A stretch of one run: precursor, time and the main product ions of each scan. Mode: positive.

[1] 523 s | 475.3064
<peak_mz>131.073 133.086 195.124 311.293 312.299 375.195 472.389 473.343 475.305</peak_mz>
<i>4 3 4 4 4 3 3 100 26</i>

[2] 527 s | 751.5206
<peak_mz>751.519</peak_mz>
<i>100</i>

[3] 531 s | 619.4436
<peak_mz>619.442</peak_mz>
<i>100</i>

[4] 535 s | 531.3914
<peak_mz>531.389</peak_mz>
<i>100</i>

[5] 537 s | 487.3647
<peak_mz>487.362</peak_mz>
<i>100</i>

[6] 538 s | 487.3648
<peak_mz>487.363</peak_mz>
<i>100</i>

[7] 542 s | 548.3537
<peak_mz>133.084 144.079 177.115 377.216 545.405 546.412 548.354</peak_mz>
<i>7 8 5 7 11 6 100</i>

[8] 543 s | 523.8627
<peak_mz>133.086 144.075 177.112 221.149 233.071 333.188 377.214 421.236 457.312 521.343</peak_mz>
<i>100 50 47 23 23 64 31 20 24 23</i>

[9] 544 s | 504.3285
<peak_mz>133.085 144.078 177.113 333.187 377.219 501.317 501.378 501.819 502.380 504.328</peak_mz>
<i>4 3 2 3 3 5 4 3 3 100</i>

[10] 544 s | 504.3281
<peak_mz>133.087 177.111 333.187 377.216 421.238 501.322 501.373 501.821 502.324 504.327</peak_mz>
<i>4 2 2 2 2 4 3 4 2 100</i>

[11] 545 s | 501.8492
<peak_mz>133.085 144.077 177.111 188.102 289.162 333.187 377.215 413.287 419.224 481.257</peak_mz>
<i>55 82 100 32 30 79 55 31 34 39</i>

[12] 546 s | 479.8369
<peak_mz>133.086 144.076 166.089 177.111 233.068 310.310 311.314 333.185 375.198 377.213</peak_mz>
<i>47 32 15 45 17 100 21 36 14 24</i>

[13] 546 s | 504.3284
<peak_mz>133.085 144.076 177.112 188.099 333.187 377.213 501.376 501.827 502.373 504.325</peak_mz>
<i>5 3 5 3 2 5 7 3 7 100</i>

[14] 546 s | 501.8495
<peak_mz>133.084 144.076 177.112 333.184 377.209 413.289 499.357</peak_mz>
<i>91 62 100 72 64 41 49</i>

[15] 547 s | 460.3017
<peak_mz>133.087 144.075 177.111 289.158 310.310 333.184 457.292 457.347 457.793 460.299</peak_mz>
<i>3 4 4 3 18 3 4 7 9 100</i>

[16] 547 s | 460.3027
<peak_mz>133.086 310.309 311.312 324.324 333.186 457.291 457.789 458.297 458.350 460.299</peak_mz>
<i>3 18 4 2 3 5 4 3 2 100</i>

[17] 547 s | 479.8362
<peak_mz>133.086 144.076 166.090 177.111 289.157 310.308 311.310 333.186 377.213 421.236</peak_mz>
<i>29 23 19 16 27 100 19 26 17 12</i>

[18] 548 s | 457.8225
<peak_mz>133.086 144.076 177.111 233.068 309.277 310.308 333.189 377.214 435.279 437.233</peak_mz>
<i>31 32 26 28 26 100 30 20 17 15</i>

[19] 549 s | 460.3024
<peak_mz>133.086 233.070 310.309 311.311 333.191 377.214 457.292 457.347 457.791 460.299</peak_mz>
<i>3 3 50 19 3 4 6 4 4 100</i>

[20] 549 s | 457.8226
<peak_mz>144.076 166.088 177.111 189.041 233.068 277.095 309.273 310.308 377.216 435.276</peak_mz>
<i>24 18 20 16 17 14 19 100 17 24</i>

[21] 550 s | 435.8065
<peak_mz>133.088 144.076 177.111 189.044 233.069 277.097 333.191 391.753 413.258 429.285</peak_mz>
<i>49 38 42 40 100 44 32 32 54 31</i>

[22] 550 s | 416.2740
<peak_mz>145.016 233.066 310.309 325.303 391.758 413.262 413.764 414.273 414.327 416.274</peak_mz>
<i>23 19 71 23 21 28 100 33 30 83</i>

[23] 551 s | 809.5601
<peak_mz>809.555</peak_mz>
<i>100</i>

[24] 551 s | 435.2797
<peak_mz>196.083 233.068 251.073 289.162 321.121 435.277</peak_mz>
<i>18 22 21 20 21 100</i>

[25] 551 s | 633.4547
<peak_mz>435.278 633.450</peak_mz>
<i>4 100</i>

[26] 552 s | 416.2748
<peak_mz>189.046 233.071 277.100 295.198 310.309 413.263 413.320 413.765 414.769 416.270</peak_mz>
<i>38 32 39 33 34 36 34 100 26 98</i>

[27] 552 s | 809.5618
<peak_mz>413.262 809.559</peak_mz>
<i>2 100</i>

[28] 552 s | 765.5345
<peak_mz>391.251 765.532</peak_mz>
<i>1 100</i>

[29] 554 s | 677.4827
<peak_mz>677.481</peak_mz>
<i>100</i>

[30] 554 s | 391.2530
<peak_mz>183.078 189.043 207.053 227.103 233.069 251.081 277.096 293.141 369.236 391.253</peak_mz>
<i>8 21 11 10 21 7 19 8 12 100</i>

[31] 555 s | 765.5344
<peak_mz>765.531</peak_mz>
<i>100</i>

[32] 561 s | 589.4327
<peak_mz>589.434</peak_mz>
<i>100</i>

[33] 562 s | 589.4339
<peak_mz>589.357 589.432</peak_mz>
<i>1 100</i>

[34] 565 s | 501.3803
<peak_mz>501.313 501.379</peak_mz>
<i>1 100</i>

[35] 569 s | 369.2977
<peak_mz>106.086 275.076 311.288 324.356 354.369 369.296</peak_mz>
<i>13 5 8 4 6 100</i>

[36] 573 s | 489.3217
<peak_mz>133.086 177.113 377.213 481.258 487.309 487.360 489.321</peak_mz>
<i>5 7 5 6 4 8 100</i>

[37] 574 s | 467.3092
<peak_mz>133.087 177.113 375.192 377.206 437.240 442.289 464.305 464.799 467.307</peak_mz>
<i>8 5 4 3 4 3 3 4 100</i>

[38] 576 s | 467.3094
<peak_mz>144.075 177.110 464.797 467.308</peak_mz>
<i>11 10 9 100</i>

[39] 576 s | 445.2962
<peak_mz>133.086 311.292 442.282 442.787 443.330 445.292</peak_mz>
<i>19 10 20 23 19 100</i>

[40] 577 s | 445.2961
<peak_mz>133.087 233.066 311.294 442.791 443.278 443.335 445.294</peak_mz>
<i>16 19 26 15 18 17 100</i>

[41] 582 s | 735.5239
<peak_mz>732.566 735.522</peak_mz>
<i>1 100</i>

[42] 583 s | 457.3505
<peak_mz>455.240 457.349</peak_mz>
<i>15 100</i>

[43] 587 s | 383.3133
<peak_mz>324.360 338.375 350.376 366.374 368.386 383.312</peak_mz>
<i>9 33 17 5 78 100</i>

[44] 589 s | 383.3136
<peak_mz>324.363 338.376 350.378 368.387 383.312</peak_mz>
<i>7 44 24 100 38</i>

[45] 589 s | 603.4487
<peak_mz>603.446</peak_mz>
<i>100</i>

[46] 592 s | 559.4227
<peak_mz>559.420</peak_mz>
<i>100</i>

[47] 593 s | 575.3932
<peak_mz>573.430 575.390</peak_mz>
<i>100 67</i>

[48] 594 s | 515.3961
<peak_mz>515.394</peak_mz>
<i>100</i>

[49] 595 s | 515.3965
<peak_mz>515.394</peak_mz>
<i>100</i>

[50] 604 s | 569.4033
<peak_mz>133.088 569.403</peak_mz>
<i>3 100</i>

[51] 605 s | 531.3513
<peak_mz>144.074 528.377 529.405 531.349</peak_mz>
<i>4 4 100 32</i>

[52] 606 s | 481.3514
<peak_mz>479.345 481.351</peak_mz>
<i>1 100</i>

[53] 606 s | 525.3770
<peak_mz>133.086 525.375</peak_mz>
<i>4 100</i>

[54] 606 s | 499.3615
<peak_mz>498.365 499.253 499.359</peak_mz>
<i>5 6 100</i>

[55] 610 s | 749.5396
<peak_mz>749.538</peak_mz>
<i>100</i>

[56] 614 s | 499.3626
<peak_mz>381.275 499.359</peak_mz>
<i>6 100</i>

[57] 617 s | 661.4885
<peak_mz>661.485</peak_mz>
<i>100</i>

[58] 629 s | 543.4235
<peak_mz>541.394 543.422</peak_mz>
<i>6 100</i>

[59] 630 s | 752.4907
<peak_mz>133.084 144.074 166.088 177.123 221.139 752.490</peak_mz>
<i>5 5 7 4 3 100</i>

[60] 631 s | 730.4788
<peak_mz>133.088 144.076 166.087 177.111 188.101 210.115 421.241 728.501 730.475</peak_mz>
<i>3 4 2 6 2 2 3 3 100</i>

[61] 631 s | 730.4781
<peak_mz>133.088 144.077 166.089 177.112 333.181 471.330 727.994 730.474</peak_mz>
<i>5 5 4 5 2 3 2 100</i>

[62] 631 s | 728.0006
<peak_mz>133.085 144.076 166.089 177.110 188.100 210.114 221.137 333.188 341.337 377.209</peak_mz>
<i>100 64 54 77 53 49 24 32 23 31</i>

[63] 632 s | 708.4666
<peak_mz>117.091 133.085 144.077 166.090 177.109 188.101 221.137 377.206 421.240 708.460</peak_mz>
<i>2 4 6 3 2 2 2 3 2 100</i>

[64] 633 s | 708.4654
<peak_mz>133.085 144.076 166.089 177.111 188.102 221.136 333.185 377.214 421.241 708.462</peak_mz>
<i>4 4 3 4 3 1 1 1 2 100</i>

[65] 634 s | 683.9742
<peak_mz>133.086 144.076 166.089 177.113 188.101 210.115 221.136 377.212 421.237 657.367</peak_mz>
<i>61 67 65 100 45 27 20 42 20 23</i>

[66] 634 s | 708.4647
<peak_mz>133.087 144.076 166.086 177.110 188.103 210.115 232.124 708.463</peak_mz>
<i>4 6 6 5 3 3 3 100</i>

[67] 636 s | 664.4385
<peak_mz>133.084 144.076 166.087 177.110 188.102 221.143 333.183 375.211 377.213 664.437</peak_mz>
<i>4 6 5 3 2 2 2 2 2 100</i>

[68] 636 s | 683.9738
<peak_mz>133.086 144.079 166.088 177.113 188.103 221.139 333.186 341.356 377.218 443.302</peak_mz>
<i>100 93 57 51 90 35 33 31 35 29</i>

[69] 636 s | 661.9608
<peak_mz>133.086 144.077 166.089 177.113 188.101 221.139 333.189 377.211 421.236 659.476</peak_mz>
<i>100 72 68 79 32 33 39 42 30 32</i>

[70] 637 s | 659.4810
<peak_mz>133.086 144.076 166.089 177.112 188.101 210.118 221.138 333.187 377.214 421.238</peak_mz>
<i>90 99 59 100 42 31 30 43 45 28</i>

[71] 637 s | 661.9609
<peak_mz>133.085 144.077 166.090 177.112 178.115 188.102 210.115 377.211 657.363 659.470</peak_mz>
<i>24 21 20 30 6 11 6 10 6 100</i>

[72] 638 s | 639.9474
<peak_mz>133.085 134.090 144.076 166.089 177.112 188.102 221.136 254.138 377.216 421.237</peak_mz>
<i>95 25 65 79 100 39 48 31 40 29</i>

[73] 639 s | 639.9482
<peak_mz>133.087 144.077 166.089 177.111 178.113 188.103 221.140 333.187 377.214 421.242</peak_mz>
<i>100 57 63 57 21 26 31 43 55 23</i>

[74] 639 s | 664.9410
<peak_mz>133.087 144.075 166.091 620.412 664.940</peak_mz>
<i>8 5 5 7 100</i>

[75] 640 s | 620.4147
<peak_mz>133.085 144.076 166.088 177.112 188.104 333.185 377.212 617.451 618.447 620.410</peak_mz>
<i>3 6 4 2 2 2 3 4 3 100</i>

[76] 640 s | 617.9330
<peak_mz>133.086 144.077 166.090 177.113 188.103 210.114 333.186 377.212 421.241 615.446</peak_mz>
<i>19 11 7 10 4 6 7 5 5 100</i>

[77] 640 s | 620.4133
<peak_mz>133.086 144.076 166.089 177.111 188.102 377.213 421.237 613.334 617.450 620.410</peak_mz>
<i>3 3 3 4 1 2 1 1 3 100</i>

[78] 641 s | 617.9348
<peak_mz>133.086 144.076 166.087 177.111 188.101 221.137 333.186 377.214 421.236 615.442</peak_mz>
<i>18 16 11 21 9 5 6 7 7 100</i>

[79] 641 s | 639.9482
<peak_mz>133.087 144.078 166.088 177.111 188.098 221.138 232.127 283.256 377.216 421.240</peak_mz>
<i>100 52 40 77 35 36 23 38 22 22</i>

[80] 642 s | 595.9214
<peak_mz>133.085 144.075 166.088 177.112 188.100 333.187 377.211 421.240 455.337 569.315</peak_mz>
<i>76 75 60 100 23 51 44 44 23 24</i>

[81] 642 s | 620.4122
<peak_mz>133.086 144.077 166.089 177.109 232.135 333.194 377.217 421.235 613.340 620.410</peak_mz>
<i>3 4 4 3 3 3 4 3 3 100</i>

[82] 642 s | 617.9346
<peak_mz>133.085 144.077 166.089 177.111 188.099 210.113 333.185 377.213 421.242 615.440</peak_mz>
<i>26 21 17 31 21 12 15 16 16 100</i>

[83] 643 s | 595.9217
<peak_mz>131.069 133.086 144.076 166.089 177.112 178.116 221.136 377.215 421.240 569.315</peak_mz>
<i>28 66 100 64 97 30 41 70 59 42</i>

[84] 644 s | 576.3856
<peak_mz>133.086 144.075 166.091 177.112 377.217 421.236 569.319 573.428 574.429 576.387</peak_mz>
<i>4 3 2 3 2 2 2 3 2 100</i>

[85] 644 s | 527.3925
<peak_mz>527.391</peak_mz>
<i>100</i>

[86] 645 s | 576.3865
<peak_mz>133.086 144.077 166.091 177.111 188.104 333.187 377.211 421.244 570.307 576.385</peak_mz>
<i>5 7 3 4 2 1 2 3 2 100</i>

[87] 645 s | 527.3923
<peak_mz>527.390</peak_mz>
<i>100</i>

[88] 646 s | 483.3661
<peak_mz>185.151 301.142 483.365</peak_mz>
<i>4 6 100</i>

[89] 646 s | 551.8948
<peak_mz>124.078 133.085 144.076 166.089 177.112 221.138 333.188 375.196 377.214 525.292</peak_mz>
<i>23 97 53 36 100 54 44 28 36 23</i>

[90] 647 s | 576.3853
<peak_mz>133.086 144.073 177.109 232.130 377.209 573.438 576.385</peak_mz>
<i>5 7 8 4 5 5 100</i>

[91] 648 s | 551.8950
<peak_mz>133.087 144.075 166.088 177.111 333.189 377.212 419.222 421.239 481.261 525.296</peak_mz>
<i>94 84 34 100 48 59 34 34 32 31</i>

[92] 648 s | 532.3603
<peak_mz>133.085 144.078 166.089 177.111 221.138 333.187 377.214 481.266 525.288 532.358</peak_mz>
<i>3 4 3 3 3 2 3 3 3 100</i>

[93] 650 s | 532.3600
<peak_mz>133.087 144.077 166.089 177.110 333.187 377.214 481.263 525.284 526.296 532.356</peak_mz>
<i>3 5 4 5 3 3 3 3 2 100</i>

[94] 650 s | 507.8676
<peak_mz>133.087 144.077 166.089 177.112 188.102 221.136 333.185 377.208 419.229 481.264</peak_mz>
<i>71 53 32 100 31 31 37 37 34 37</i>

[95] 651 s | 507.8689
<peak_mz>133.086 144.077 166.089 177.112 221.139 289.161 333.185 377.211 419.225 425.359</peak_mz>
<i>100 52 28 47 21 20 37 33 21 22</i>

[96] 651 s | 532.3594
<peak_mz>133.087 529.396 530.393 532.358</peak_mz>
<i>9 10 6 100</i>

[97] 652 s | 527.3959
<peak_mz>133.087 144.079 177.108 525.409 527.388</peak_mz>
<i>10 6 6 7 100</i>

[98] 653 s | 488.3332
<peak_mz>133.085 481.258 485.375 486.398 488.331</peak_mz>
<i>4 4 7 4 100</i>

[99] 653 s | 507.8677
<peak_mz>133.082 144.074 177.110 481.262</peak_mz>
<i>100 69 65 54</i>

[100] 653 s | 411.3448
<peak_mz>378.402 411.345</peak_mz>
<i>5 100</i>

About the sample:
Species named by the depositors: Homo sapiens
Acquired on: maXis
Material: child mattress dust
Health: asthma
Title: Mattress Dust
Repository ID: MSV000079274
